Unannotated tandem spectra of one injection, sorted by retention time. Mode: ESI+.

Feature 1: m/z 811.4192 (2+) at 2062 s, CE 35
mz | 666.289 | 666.990 | 680.361 | 681.507 | 722.945 | 727.967 | 736.940 | 737.906 | 788.470 | 793.593 | 1066.424 | 1164.623 | 1165.560 | 1166.542 | 1222.532
Int. | 12.8 | 4.4 | 44.6 | 3.4 | 11.8 | 5.7 | 100.0 | 4.8 | 14.8 | 8.4 | 6.9 | 6.7 | 13.0 | 4.7 | 6.2

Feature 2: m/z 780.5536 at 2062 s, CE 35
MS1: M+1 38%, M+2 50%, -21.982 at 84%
mz | 327.272 | 341.845 | 368.274 | 425.510 | 465.769 | 485.134 | 500.451 | 502.341 | 518.161 | 520.299 | 548.049 | 569.254 | 580.310 | 597.699 | 609.595 | 620.463 | 638.998 | 639.712 | 697.564 | 698.429 | 748.451 | 761.903
Int. | 15.6 | 12.7 | 38.3 | 27.7 | 21.6 | 15.1 | 55.1 | 91.7 | 50.0 | 15.1 | 42.1 | 23.5 | 14.9 | 13.8 | 11.5 | 11.4 | 17.4 | 35.6 | 100.0 | 33.0 | 25.0 | 16.2

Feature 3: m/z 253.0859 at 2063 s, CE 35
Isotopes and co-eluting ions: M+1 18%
mz | 94.939 | 129.073 | 151.112 | 152.118 | 167.151 | 178.927 | 196.914 | 224.998 | 238.091 | 238.997
Int. | 3.1 | 7.7 | 100.0 | 6.5 | 6.2 | 3.8 | 5.3 | 4.2 | 14.0 | 15.4

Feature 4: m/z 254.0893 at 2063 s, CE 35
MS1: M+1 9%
mz | 103.094 | 109.069 | 130.098 | 130.990 | 151.025 | 152.143 | 153.123 | 172.143 | 180.078 | 184.149 | 186.151 | 198.054 | 226.254 | 239.106 | 240.253
Int. | 4.0 | 5.0 | 13.1 | 4.5 | 100.0 | 96.4 | 7.9 | 3.6 | 4.7 | 3.3 | 4.2 | 5.1 | 14.3 | 24.6 | 14.2

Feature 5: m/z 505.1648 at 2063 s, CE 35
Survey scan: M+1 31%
mz | 163.082 | 183.889 | 215.122 | 243.087 | 253.124 | 276.188 | 277.032 | 309.774 | 312.945 | 325.218 | 334.889 | 346.879 | 358.417 | 363.376 | 374.676 | 386.319 | 406.237 | 439.347 | 445.198 | 461.478 | 487.011 | 490.202
Int. | 23.1 | 7.7 | 6.9 | 11.0 | 100.0 | 8.6 | 7.7 | 6.1 | 6.9 | 25.9 | 15.4 | 13.3 | 8.4 | 14.6 | 7.8 | 10.1 | 14.6 | 16.2 | 11.7 | 5.8 | 19.9 | 8.0

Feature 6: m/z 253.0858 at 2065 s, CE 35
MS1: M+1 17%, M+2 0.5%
mz | 129.075 | 151.135 | 152.051 | 179.004 | 185.139 | 197.173 | 225.126 | 226.024 | 235.117 | 238.057
Int. | 10.6 | 100.0 | 7.0 | 3.1 | 4.7 | 5.5 | 5.1 | 5.7 | 5.1 | 6.4

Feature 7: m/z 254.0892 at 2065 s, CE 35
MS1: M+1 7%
mz | 96.093 | 129.145 | 151.071 | 152.123 | 153.026 | 153.955 | 156.114 | 168.100 | 225.971 | 236.098 | 239.139 | 240.115
Int. | 4.1 | 4.7 | 100.0 | 79.4 | 8.6 | 3.9 | 3.4 | 5.6 | 19.1 | 4.5 | 19.3 | 5.8

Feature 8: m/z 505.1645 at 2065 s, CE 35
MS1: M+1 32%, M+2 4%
mz | 145.050 | 162.977 | 233.282 | 253.135 | 277.019 | 289.315 | 312.012 | 367.367 | 393.263 | 405.181 | 431.456 | 434.231 | 445.513 | 485.045 | 487.333 | 488.272
Int. | 8.1 | 6.8 | 7.3 | 100.0 | 6.0 | 9.2 | 3.6 | 7.8 | 3.3 | 7.1 | 4.1 | 7.5 | 7.4 | 3.1 | 31.1 | 21.4

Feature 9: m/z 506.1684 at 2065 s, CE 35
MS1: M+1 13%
mz | 149.045 | 196.971 | 233.927 | 244.128 | 254.112 | 262.272 | 306.214 | 319.362 | 343.686 | 347.151 | 365.653 | 366.796 | 374.293 | 424.970 | 426.003 | 445.361 | 446.347 | 461.500 | 464.078 | 478.162 | 487.890 | 503.126
Int. | 8.7 | 11.7 | 3.5 | 11.4 | 100.0 | 3.9 | 14.6 | 14.5 | 9.0 | 9.9 | 10.9 | 20.5 | 6.2 | 30.1 | 9.8 | 14.6 | 44.9 | 9.0 | 6.5 | 17.8 | 8.9 | 3.0

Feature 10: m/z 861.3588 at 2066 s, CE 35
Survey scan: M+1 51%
mz | 345.357 | 483.202 | 496.012 | 583.270 | 584.142 | 585.049 | 609.372 | 649.433 | 676.588 | 681.051 | 690.528 | 699.340 | 727.382 | 757.348 | 809.837 | 825.040 | 827.583 | 829.541 | 842.368 | 843.219
Int. | 14.8 | 20.8 | 58.5 | 39.0 | 31.8 | 29.4 | 48.2 | 14.8 | 47.3 | 30.1 | 22.1 | 19.7 | 13.8 | 100.0 | 12.4 | 11.6 | 35.7 | 21.9 | 31.7 | 33.8

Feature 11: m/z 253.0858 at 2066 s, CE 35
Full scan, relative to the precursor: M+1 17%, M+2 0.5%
mz | 106.879 | 129.022 | 151.019 | 152.103 | 179.052 | 197.061 | 225.272 | 238.188 | 239.124
Int. | 4.5 | 8.3 | 100.0 | 5.4 | 4.9 | 4.6 | 18.4 | 18.9 | 9.8

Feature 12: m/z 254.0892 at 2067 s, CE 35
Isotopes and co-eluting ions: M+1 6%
mz | 103.133 | 124.084 | 129.047 | 130.021 | 151.097 | 152.106 | 153.059 | 166.974 | 168.031 | 179.915 | 182.935 | 184.128 | 198.165 | 209.159 | 225.938 | 237.928 | 239.299 | 240.229
Int. | 4.9 | 3.6 | 4.2 | 15.0 | 96.2 | 100.0 | 6.1 | 4.5 | 10.1 | 5.5 | 4.7 | 5.6 | 9.7 | 5.5 | 12.2 | 10.3 | 15.2 | 8.0

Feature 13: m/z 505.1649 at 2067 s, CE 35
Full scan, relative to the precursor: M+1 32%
mz | 150.088 | 155.064 | 239.252 | 243.060 | 251.275 | 253.271 | 261.177 | 276.151 | 289.310 | 319.360 | 410.750 | 444.202 | 456.002 | 459.393 | 471.301 | 485.401 | 486.390 | 487.296 | 490.956 | 496.439
Int. | 3.3 | 6.6 | 5.5 | 8.5 | 4.3 | 100.0 | 7.8 | 9.9 | 8.1 | 9.0 | 5.2 | 5.1 | 27.4 | 13.5 | 12.5 | 15.0 | 16.4 | 29.7 | 7.3 | 7.5

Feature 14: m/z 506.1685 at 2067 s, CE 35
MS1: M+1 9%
mz | 151.099 | 210.216 | 249.259 | 253.117 | 254.202 | 287.204 | 295.163 | 300.222 | 334.784 | 354.019 | 377.344 | 397.934 | 409.138 | 420.076 | 423.431 | 447.277 | 478.219 | 479.552 | 491.969
Int. | 3.9 | 3.6 | 7.2 | 87.5 | 100.0 | 5.2 | 11.6 | 5.2 | 3.3 | 4.6 | 3.0 | 9.0 | 5.9 | 6.7 | 7.9 | 4.3 | 4.9 | 4.8 | 7.0

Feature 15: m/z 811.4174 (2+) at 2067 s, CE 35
mz | 665.707 | 666.536 | 680.354 | 681.483 | 722.893 | 736.768 | 737.504 | 788.544 | 793.381 | 794.146 | 802.107 | 995.486 | 1065.474 | 1066.416 | 1164.631 | 1165.535 | 1166.510 | 1222.569
Int. | 3.5 | 10.9 | 62.6 | 3.1 | 15.6 | 100.0 | 35.3 | 16.7 | 5.3 | 5.8 | 5.3 | 3.5 | 3.0 | 9.1 | 9.8 | 15.4 | 4.4 | 9.5

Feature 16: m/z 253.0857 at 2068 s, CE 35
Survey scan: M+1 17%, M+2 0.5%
mz | 129.105 | 151.109 | 151.985 | 179.036 | 197.168 | 224.945 | 238.087 | 239.157
Int. | 12.8 | 100.0 | 3.7 | 6.2 | 4.2 | 9.1 | 12.0 | 15.0

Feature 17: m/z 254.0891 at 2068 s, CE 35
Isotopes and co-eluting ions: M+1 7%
mz | 129.063 | 130.147 | 151.021 | 152.003 | 153.103 | 198.213 | 226.280 | 239.148 | 240.052
Int. | 6.0 | 7.2 | 100.0 | 75.1 | 7.2 | 6.0 | 6.7 | 23.5 | 4.5

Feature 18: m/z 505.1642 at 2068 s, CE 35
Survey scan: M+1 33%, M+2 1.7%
mz | 151.107 | 176.809 | 196.835 | 205.238 | 243.039 | 244.950 | 249.114 | 250.297 | 253.037 | 277.332 | 325.194 | 335.226 | 361.448 | 369.130 | 373.780 | 391.463 | 406.379 | 440.261 | 444.538 | 459.071 | 476.992 | 487.334
Int. | 12.3 | 17.8 | 9.7 | 7.9 | 29.0 | 7.9 | 9.6 | 9.3 | 100.0 | 34.9 | 32.9 | 14.4 | 13.5 | 8.1 | 35.4 | 9.3 | 12.7 | 12.4 | 7.1 | 10.8 | 10.2 | 59.7

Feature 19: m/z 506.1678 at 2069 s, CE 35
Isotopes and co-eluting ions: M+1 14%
mz | 234.108 | 253.143 | 254.118 | 254.759 | 261.266 | 364.354 | 386.224 | 410.448 | 413.233 | 418.453 | 447.487 | 455.945 | 461.317 | 477.583 | 487.967 | 488.733 | 496.316
Int. | 3.6 | 100.0 | 81.6 | 3.6 | 5.7 | 8.4 | 6.8 | 6.4 | 6.5 | 4.0 | 7.0 | 3.6 | 4.5 | 6.1 | 12.8 | 4.6 | 6.3

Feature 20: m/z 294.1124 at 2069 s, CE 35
mz | 109.147 | 192.865 | 195.902 | 200.226 | 200.928 | 206.256 | 212.207 | 237.122 | 239.225 | 246.123 | 249.151 | 272.105 | 273.130 | 273.939 | 276.265
Int. | 3.0 | 5.3 | 3.2 | 3.6 | 3.0 | 3.8 | 3.3 | 4.4 | 8.5 | 11.5 | 100.0 | 7.0 | 45.6 | 33.7 | 25.0

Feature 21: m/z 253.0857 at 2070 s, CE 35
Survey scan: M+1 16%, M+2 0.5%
mz | 103.081 | 129.092 | 151.014 | 152.154 | 153.176 | 179.221 | 225.156 | 238.150 | 239.108
Int. | 5.3 | 15.0 | 100.0 | 9.6 | 5.2 | 3.8 | 6.6 | 14.9 | 7.5

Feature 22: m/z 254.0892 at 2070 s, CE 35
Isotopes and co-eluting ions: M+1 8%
mz | 128.982 | 130.058 | 151.008 | 152.051 | 180.058 | 195.211 | 198.067 | 212.252 | 226.176 | 239.100 | 240.072
Int. | 9.1 | 7.2 | 100.0 | 92.3 | 10.2 | 4.9 | 7.2 | 5.9 | 13.7 | 24.9 | 3.7

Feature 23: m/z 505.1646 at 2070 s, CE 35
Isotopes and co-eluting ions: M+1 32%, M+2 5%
mz | 147.140 | 253.168 | 314.139 | 325.206 | 357.332 | 407.413 | 409.950 | 460.273 | 461.381 | 469.167 | 473.439 | 486.687 | 487.381 | 496.652
Int. | 5.3 | 100.0 | 3.4 | 15.7 | 4.1 | 5.1 | 3.2 | 11.7 | 4.2 | 3.5 | 4.9 | 7.1 | 8.8 | 15.5

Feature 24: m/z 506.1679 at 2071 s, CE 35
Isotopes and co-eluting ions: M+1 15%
mz | 211.069 | 218.820 | 229.179 | 253.143 | 254.096 | 276.127 | 293.342 | 323.371 | 329.397 | 338.990 | 379.703 | 380.303 | 383.406 | 416.000 | 425.191 | 445.336 | 449.333 | 460.134 | 472.137 | 483.732 | 486.240 | 488.313
Int. | 6.7 | 6.7 | 5.4 | 49.2 | 100.0 | 9.8 | 5.7 | 6.4 | 8.3 | 8.4 | 13.2 | 13.0 | 7.2 | 5.2 | 5.5 | 6.3 | 5.6 | 5.0 | 4.8 | 5.5 | 4.8 | 18.0

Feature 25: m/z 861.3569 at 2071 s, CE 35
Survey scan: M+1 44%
mz | 261.937 | 398.232 | 410.300 | 444.370 | 600.940 | 607.315 | 621.242 | 628.542 | 729.357 | 730.408 | 731.270 | 757.358 | 787.376 | 812.632 | 817.867 | 825.631 | 829.775 | 842.877
Int. | 5.2 | 6.7 | 8.1 | 11.9 | 13.1 | 7.4 | 13.2 | 7.9 | 8.3 | 23.4 | 15.5 | 6.9 | 33.3 | 21.0 | 4.9 | 8.1 | 100.0 | 54.6

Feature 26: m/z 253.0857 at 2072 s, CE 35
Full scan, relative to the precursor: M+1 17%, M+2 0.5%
mz | 103.124 | 129.158 | 151.126 | 152.153 | 167.207 | 185.160 | 225.223 | 238.171 | 239.108
Int. | 3.1 | 7.8 | 100.0 | 6.7 | 6.9 | 3.5 | 5.4 | 13.3 | 6.0

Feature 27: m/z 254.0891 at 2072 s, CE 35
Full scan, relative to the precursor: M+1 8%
mz | 119.837 | 129.112 | 130.156 | 147.826 | 150.977 | 152.081 | 153.127 | 198.072 | 226.155 | 227.290 | 239.036 | 239.952
Int. | 3.7 | 7.2 | 15.4 | 3.6 | 80.7 | 100.0 | 12.3 | 15.1 | 7.4 | 5.8 | 8.2 | 3.8

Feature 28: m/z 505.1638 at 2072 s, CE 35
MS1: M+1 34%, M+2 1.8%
mz | 253.227 | 289.248 | 291.213 | 341.301 | 357.066 | 361.442 | 365.153 | 369.261 | 374.261 | 393.099 | 407.489 | 413.478 | 414.249 | 438.211 | 452.289 | 459.216 | 460.232 | 469.328 | 485.532 | 487.349 | 488.418 | 496.431
Int. | 100.0 | 24.2 | 10.7 | 10.1 | 15.2 | 10.9 | 8.4 | 12.6 | 10.2 | 23.1 | 6.3 | 8.4 | 9.1 | 15.1 | 7.6 | 20.2 | 13.6 | 12.4 | 9.6 | 17.7 | 18.2 | 6.9

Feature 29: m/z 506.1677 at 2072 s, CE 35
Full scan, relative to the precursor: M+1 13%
mz | 253.262 | 254.248 | 260.147 | 286.969 | 312.034 | 319.393 | 342.377 | 366.266 | 369.099 | 375.822 | 381.213 | 404.818 | 427.292 | 442.759 | 455.401 | 461.341 | 462.125 | 463.855 | 465.407 | 487.750 | 488.499 | 492.457
Int. | 100.0 | 51.7 | 5.8 | 14.1 | 9.7 | 7.9 | 4.7 | 9.3 | 6.4 | 5.4 | 5.7 | 4.9 | 4.6 | 29.9 | 8.0 | 14.0 | 10.1 | 8.3 | 13.4 | 5.9 | 22.6 | 6.1

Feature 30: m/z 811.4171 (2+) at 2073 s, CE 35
mz | 666.395 | 680.353 | 722.760 | 723.470 | 728.440 | 736.770 | 737.456 | 788.500 | 789.360 | 793.322 | 794.152 | 802.125 | 995.451 | 1065.476 | 1066.521 | 1164.494 | 1165.495 | 1166.520 | 1221.555 | 1222.516
Int. | 14.3 | 53.3 | 11.2 | 4.8 | 3.9 | 100.0 | 28.9 | 15.1 | 3.4 | 5.1 | 8.9 | 3.9 | 3.8 | 3.6 | 6.9 | 7.7 | 17.1 | 4.7 | 4.9 | 7.3

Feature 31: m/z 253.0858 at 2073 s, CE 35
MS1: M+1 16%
mz | 94.876 | 151.021 | 197.219 | 225.248 | 238.145
Int. | 3.8 | 100.0 | 6.0 | 9.4 | 9.9

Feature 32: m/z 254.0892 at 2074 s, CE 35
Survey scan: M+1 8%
mz | 129.034 | 130.109 | 151.109 | 152.155 | 153.156 | 180.071 | 185.843 | 198.218 | 211.127 | 226.161 | 236.013 | 238.253 | 239.244 | 240.282
Int. | 3.8 | 14.2 | 72.5 | 100.0 | 5.9 | 7.6 | 4.6 | 5.4 | 5.0 | 5.5 | 3.1 | 4.6 | 27.1 | 3.8

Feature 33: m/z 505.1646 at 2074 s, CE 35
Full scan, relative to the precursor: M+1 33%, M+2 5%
mz | 155.016 | 171.222 | 183.978 | 215.140 | 249.162 | 253.279 | 257.011 | 273.244 | 291.359 | 307.202 | 362.313 | 363.837 | 430.508 | 432.467 | 445.308 | 462.706 | 468.807 | 469.787 | 473.180 | 485.089 | 486.670 | 487.358
Int. | 6.2 | 10.5 | 5.7 | 4.9 | 6.8 | 100.0 | 10.8 | 5.4 | 4.8 | 4.8 | 4.6 | 4.8 | 9.8 | 7.4 | 29.9 | 24.4 | 5.7 | 14.6 | 17.5 | 15.4 | 38.5 | 34.4

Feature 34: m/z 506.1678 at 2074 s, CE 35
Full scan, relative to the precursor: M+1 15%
mz | 203.124 | 253.245 | 254.114 | 278.044 | 297.271 | 311.239 | 319.258 | 344.152 | 363.947 | 374.768 | 390.979 | 405.247 | 407.093 | 415.096 | 415.899 | 443.392 | 450.005 | 460.126 | 470.504 | 474.365 | 488.305 | 500.561
Int. | 12.1 | 59.8 | 100.0 | 7.3 | 15.2 | 12.4 | 20.9 | 12.1 | 26.3 | 10.9 | 8.9 | 10.0 | 10.9 | 17.1 | 13.7 | 11.2 | 7.9 | 12.9 | 30.1 | 8.6 | 30.0 | 10.9

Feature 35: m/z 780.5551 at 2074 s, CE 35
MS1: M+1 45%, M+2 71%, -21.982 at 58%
mz | 238.933 | 379.214 | 433.281 | 455.514 | 467.507 | 476.459 | 492.298 | 500.460 | 502.512 | 509.476 | 520.278 | 526.278 | 553.620 | 556.532 | 583.649 | 592.002 | 597.464 | 639.280 | 697.476 | 721.488 | 751.337 | 762.336
Int. | 6.0 | 9.2 | 4.0 | 9.2 | 9.2 | 16.8 | 8.9 | 28.3 | 81.3 | 6.6 | 33.1 | 13.0 | 25.4 | 3.7 | 6.4 | 4.5 | 6.1 | 7.0 | 100.0 | 52.4 | 4.2 | 8.3

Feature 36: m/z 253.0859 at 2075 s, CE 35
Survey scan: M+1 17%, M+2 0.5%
mz | 107.117 | 129.126 | 151.021 | 152.020 | 157.090 | 197.137 | 225.155 | 226.196 | 238.130 | 239.102
Int. | 4.9 | 8.9 | 100.0 | 6.9 | 3.0 | 7.7 | 15.8 | 5.3 | 17.1 | 3.6

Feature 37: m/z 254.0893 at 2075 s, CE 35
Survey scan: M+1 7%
mz | 128.944 | 130.109 | 151.168 | 152.156 | 153.122 | 168.209 | 185.997 | 196.186 | 198.239 | 226.195 | 239.122 | 240.046 | 252.183
Int. | 17.9 | 8.2 | 100.0 | 69.6 | 10.7 | 3.9 | 9.6 | 4.6 | 8.7 | 8.3 | 24.4 | 4.2 | 3.6

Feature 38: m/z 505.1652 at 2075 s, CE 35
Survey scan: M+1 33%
mz | 177.192 | 181.083 | 194.901 | 221.179 | 245.236 | 253.139 | 277.305 | 287.877 | 325.389 | 328.833 | 361.107 | 363.776 | 366.808 | 386.185 | 395.296 | 423.091 | 434.129 | 445.322 | 459.562 | 486.383 | 487.563 | 488.192
Int. | 26.0 | 14.9 | 9.8 | 16.8 | 30.3 | 100.0 | 40.9 | 8.2 | 25.0 | 40.7 | 13.2 | 27.7 | 45.2 | 10.7 | 13.9 | 19.8 | 31.0 | 40.8 | 17.9 | 33.4 | 39.1 | 20.5

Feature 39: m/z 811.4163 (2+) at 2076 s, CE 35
mz | 666.197 | 680.201 | 681.010 | 722.807 | 723.610 | 728.111 | 736.899 | 737.971 | 788.294 | 789.002 | 793.699 | 1065.432 | 1066.431 | 1164.676 | 1165.553 | 1166.484 | 1222.535
Int. | 11.1 | 38.9 | 13.0 | 10.0 | 3.9 | 3.7 | 100.0 | 3.9 | 12.1 | 6.9 | 6.8 | 3.3 | 5.8 | 6.9 | 13.3 | 5.1 | 6.7

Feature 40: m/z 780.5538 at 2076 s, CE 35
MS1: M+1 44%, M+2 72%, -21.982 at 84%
mz | 273.138 | 313.354 | 385.988 | 500.348 | 502.389 | 518.399 | 520.367 | 548.040 | 597.387 | 604.383 | 608.022 | 628.345 | 639.187 | 653.940 | 682.379 | 684.507 | 697.560 | 710.427 | 715.777 | 719.933 | 721.593 | 734.154
Int. | 17.2 | 38.2 | 12.7 | 100.0 | 35.0 | 52.9 | 29.0 | 18.5 | 18.9 | 10.5 | 9.7 | 14.3 | 16.4 | 24.3 | 20.4 | 30.4 | 79.2 | 10.1 | 28.0 | 10.7 | 13.7 | 10.2

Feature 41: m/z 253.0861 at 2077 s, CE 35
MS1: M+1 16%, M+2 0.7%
mz | 103.122 | 129.105 | 151.133 | 197.129 | 225.202 | 238.178
Int. | 4.5 | 6.4 | 100.0 | 5.2 | 11.3 | 13.2

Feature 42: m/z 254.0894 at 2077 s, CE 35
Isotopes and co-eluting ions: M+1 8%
mz | 129.040 | 130.065 | 147.115 | 151.071 | 152.083 | 152.977 | 170.190 | 180.159 | 186.180 | 226.286 | 239.121 | 240.045
Int. | 12.4 | 11.0 | 3.5 | 85.8 | 100.0 | 4.7 | 3.7 | 5.6 | 7.8 | 14.1 | 34.5 | 5.9

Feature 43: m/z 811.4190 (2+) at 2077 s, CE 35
mz | 308.274 | 666.251 | 667.042 | 680.167 | 680.929 | 722.775 | 723.532 | 728.216 | 736.767 | 737.455 | 788.271 | 789.015 | 793.604 | 794.485 | 802.042 | 1065.484 | 1066.499 | 1164.380 | 1165.449 | 1166.523 | 1222.546
Int. | 3.0 | 14.8 | 4.7 | 53.7 | 18.8 | 15.6 | 4.8 | 6.4 | 100.0 | 35.0 | 17.3 | 10.1 | 11.2 | 4.0 | 6.0 | 6.6 | 6.5 | 8.8 | 20.0 | 6.8 | 9.8

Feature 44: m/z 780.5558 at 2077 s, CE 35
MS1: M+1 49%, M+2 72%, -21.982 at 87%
mz | 308.260 | 313.320 | 440.384 | 492.368 | 500.454 | 502.431 | 512.391 | 518.356 | 520.399 | 533.745 | 538.402 | 548.091 | 549.064 | 593.475 | 605.483 | 626.591 | 697.309 | 710.508 | 721.322 | 744.948 | 762.316 | 763.462
Int. | 13.7 | 6.8 | 24.0 | 11.2 | 100.0 | 59.2 | 7.2 | 24.0 | 16.7 | 7.1 | 9.7 | 53.6 | 8.8 | 10.8 | 16.4 | 12.3 | 67.7 | 7.4 | 44.3 | 7.8 | 25.0 | 9.3

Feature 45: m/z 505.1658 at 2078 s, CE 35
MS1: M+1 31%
mz | 187.107 | 213.228 | 243.003 | 253.287 | 273.028 | 302.276 | 311.207 | 338.132 | 363.149 | 393.461 | 401.234 | 409.884 | 417.376 | 420.317 | 423.674 | 435.155 | 445.842 | 448.255 | 459.149 | 468.657 | 470.103 | 488.229
Int. | 20.8 | 18.3 | 44.7 | 54.1 | 17.4 | 15.7 | 15.2 | 24.6 | 100.0 | 12.9 | 30.4 | 21.8 | 16.3 | 50.9 | 18.0 | 17.5 | 20.7 | 16.1 | 38.8 | 28.1 | 25.7 | 37.4

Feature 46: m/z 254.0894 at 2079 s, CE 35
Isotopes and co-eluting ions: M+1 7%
mz | 103.043 | 129.022 | 130.056 | 149.079 | 150.977 | 151.998 | 153.070 | 169.977 | 182.231 | 186.090 | 213.061 | 226.027 | 227.275 | 238.114 | 239.079 | 240.120
Int. | 4.5 | 10.3 | 10.6 | 3.7 | 74.5 | 100.0 | 5.1 | 6.2 | 3.2 | 5.2 | 3.0 | 19.6 | 3.3 | 5.1 | 13.5 | 4.7

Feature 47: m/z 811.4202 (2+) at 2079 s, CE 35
mz | 665.991 | 666.634 | 680.251 | 680.984 | 722.778 | 723.580 | 728.155 | 736.775 | 737.452 | 788.326 | 788.992 | 793.586 | 802.111 | 995.438 | 1065.404 | 1066.484 | 1164.646 | 1165.527 | 1166.509 | 1221.605 | 1222.537 | 1223.461
Int. | 5.9 | 12.2 | 51.0 | 15.9 | 13.2 | 5.0 | 7.1 | 100.0 | 37.4 | 22.3 | 7.8 | 16.3 | 6.2 | 4.4 | 5.6 | 8.5 | 13.1 | 19.8 | 7.6 | 4.5 | 6.6 | 3.9

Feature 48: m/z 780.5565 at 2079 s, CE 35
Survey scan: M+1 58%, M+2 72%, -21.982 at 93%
mz | 222.932 | 330.961 | 431.124 | 489.555 | 500.168 | 502.375 | 518.401 | 519.281 | 520.328 | 553.426 | 572.337 | 595.406 | 628.151 | 637.735 | 639.319 | 681.663 | 697.505 | 718.522 | 721.683 | 722.614 | 752.123 | 763.215
Int. | 13.8 | 13.5 | 14.4 | 57.6 | 100.0 | 84.9 | 34.0 | 18.2 | 37.3 | 76.2 | 16.4 | 30.8 | 59.5 | 18.6 | 49.2 | 46.8 | 48.9 | 14.4 | 45.4 | 43.7 | 15.8 | 48.9

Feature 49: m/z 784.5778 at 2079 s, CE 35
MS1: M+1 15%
mz | 259.995 | 269.219 | 408.171 | 410.028 | 460.164 | 504.544 | 512.345 | 520.596 | 521.295 | 522.458 | 528.436 | 546.098 | 569.398 | 599.413 | 603.426 | 608.556 | 622.483 | 643.649 | 722.397 | 738.012 | 766.644 | 772.034
Int. | 16.0 | 20.1 | 23.9 | 15.6 | 18.0 | 29.0 | 26.9 | 38.5 | 33.4 | 46.3 | 14.6 | 28.2 | 26.3 | 45.9 | 62.2 | 20.6 | 23.0 | 100.0 | 20.1 | 27.5 | 62.2 | 29.1

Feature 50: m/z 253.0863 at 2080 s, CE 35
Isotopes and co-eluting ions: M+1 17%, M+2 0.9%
mz | 129.160 | 151.177 | 152.074 | 197.165 | 225.083 | 238.030
Int. | 15.6 | 100.0 | 6.4 | 5.5 | 10.3 | 13.3

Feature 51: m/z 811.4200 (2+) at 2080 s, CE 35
mz | 666.216 | 666.999 | 680.378 | 681.349 | 722.930 | 727.981 | 736.911 | 737.946 | 788.363 | 789.061 | 793.630 | 794.485 | 1066.484 | 1067.475 | 1164.559 | 1165.522 | 1166.533 | 1222.559
Int. | 7.4 | 3.1 | 50.3 | 3.5 | 11.7 | 5.9 | 100.0 | 5.9 | 10.8 | 4.7 | 8.5 | 4.0 | 7.6 | 3.2 | 6.8 | 14.3 | 4.1 | 6.4

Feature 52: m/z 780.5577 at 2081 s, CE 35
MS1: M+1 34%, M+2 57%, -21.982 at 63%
mz | 327.080 | 400.179 | 437.303 | 443.317 | 467.325 | 500.473 | 502.324 | 518.350 | 520.325 | 568.061 | 597.234 | 618.587 | 630.614 | 663.740 | 668.654 | 674.594 | 680.362 | 682.300 | 697.339 | 721.571 | 747.473 | 761.964
Int. | 6.5 | 5.3 | 7.2 | 6.4 | 6.1 | 100.0 | 79.2 | 26.5 | 47.0 | 9.2 | 15.2 | 6.6 | 8.4 | 26.6 | 9.1 | 13.8 | 18.1 | 7.3 | 42.5 | 8.0 | 16.0 | 8.4

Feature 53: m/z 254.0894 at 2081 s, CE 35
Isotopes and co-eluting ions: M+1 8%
mz | 107.076 | 129.988 | 151.005 | 152.074 | 153.035 | 183.996 | 185.154 | 186.230 | 197.134 | 198.211 | 226.139 | 239.176
Int. | 3.3 | 9.4 | 100.0 | 91.4 | 4.2 | 3.3 | 7.4 | 5.9 | 3.8 | 7.2 | 11.3 | 33.1

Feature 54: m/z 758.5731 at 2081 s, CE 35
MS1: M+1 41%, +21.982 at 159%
mz | 317.325 | 326.376 | 478.368 | 496.383 | 499.896 | 502.430 | 503.102 | 531.988 | 573.554 | 575.468 | 581.997 | 628.747 | 630.431 | 634.246 | 642.602 | 702.158 | 704.603 | 717.634 | 730.260 | 735.142 | 739.425 | 741.674
Int. | 11.8 | 22.7 | 27.0 | 53.6 | 9.1 | 100.0 | 9.6 | 11.4 | 52.5 | 20.6 | 55.4 | 11.4 | 15.0 | 11.4 | 22.5 | 34.4 | 12.0 | 40.5 | 26.8 | 53.4 | 17.6 | 19.9

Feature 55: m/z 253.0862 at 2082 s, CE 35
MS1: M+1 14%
mz | 103.001 | 129.075 | 151.084 | 152.100 | 167.143 | 179.198 | 197.055 | 225.092 | 238.187 | 239.259
Int. | 3.2 | 13.5 | 100.0 | 6.8 | 8.4 | 3.1 | 6.8 | 4.0 | 15.6 | 5.1

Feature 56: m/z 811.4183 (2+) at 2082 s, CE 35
mz | 666.437 | 680.239 | 680.980 | 722.847 | 723.649 | 727.732 | 736.756 | 737.453 | 788.498 | 793.506 | 794.375 | 802.153 | 995.511 | 1065.411 | 1066.463 | 1164.460 | 1165.536 | 1166.579 | 1221.432 | 1222.524
Int. | 13.9 | 46.2 | 15.3 | 12.6 | 4.0 | 3.6 | 100.0 | 40.9 | 23.5 | 11.1 | 3.1 | 4.1 | 3.8 | 6.1 | 7.5 | 9.0 | 20.1 | 4.9 | 3.6 | 8.5

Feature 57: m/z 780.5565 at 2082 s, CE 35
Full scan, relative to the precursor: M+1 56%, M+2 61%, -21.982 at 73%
mz | 349.177 | 492.445 | 499.429 | 500.359 | 502.467 | 513.694 | 518.344 | 520.411 | 525.347 | 527.384 | 565.500 | 568.536 | 597.232 | 608.317 | 639.219 | 682.223 | 692.837 | 697.420 | 721.236 | 730.076 | 746.330 | 762.862
Int. | 22.8 | 10.5 | 9.7 | 73.9 | 100.0 | 7.9 | 58.1 | 20.6 | 12.4 | 16.0 | 11.6 | 16.7 | 18.5 | 14.6 | 12.9 | 10.6 | 9.1 | 15.5 | 27.0 | 6.1 | 10.1 | 39.8

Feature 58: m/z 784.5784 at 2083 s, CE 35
mz | 444.518 | 462.382 | 474.307 | 501.104 | 502.151 | 503.292 | 504.229 | 521.336 | 523.249 | 528.320 | 593.338 | 599.500 | 601.383 | 604.485 | 622.509 | 643.458 | 686.100 | 690.137 | 743.916 | 752.088 | 766.611 | 767.447
Int. | 22.6 | 30.6 | 13.0 | 27.4 | 34.2 | 49.2 | 16.3 | 28.7 | 13.4 | 15.9 | 10.3 | 68.2 | 20.0 | 20.2 | 14.1 | 83.1 | 28.0 | 16.5 | 17.9 | 22.7 | 100.0 | 10.7

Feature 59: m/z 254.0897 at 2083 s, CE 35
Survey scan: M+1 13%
mz | 104.103 | 129.017 | 130.106 | 151.002 | 152.071 | 152.972 | 182.029 | 198.003 | 211.261 | 226.125 | 238.102 | 239.054 | 240.141 | 245.224
Int. | 4.0 | 6.1 | 13.3 | 74.4 | 100.0 | 6.0 | 4.0 | 8.2 | 4.2 | 19.4 | 8.0 | 24.7 | 6.3 | 5.4

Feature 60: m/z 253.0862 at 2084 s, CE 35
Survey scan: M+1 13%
mz | 129.146 | 151.029 | 152.115 | 238.127
Int. | 11.2 | 100.0 | 3.3 | 15.9

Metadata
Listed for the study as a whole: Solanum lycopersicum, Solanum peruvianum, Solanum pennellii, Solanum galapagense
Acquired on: LTQ-FT (Thermo Fisher Scientific)
Sample: cultivar: LA1777; organism: Solanum habrochaites; tissue: fruit
Dataset: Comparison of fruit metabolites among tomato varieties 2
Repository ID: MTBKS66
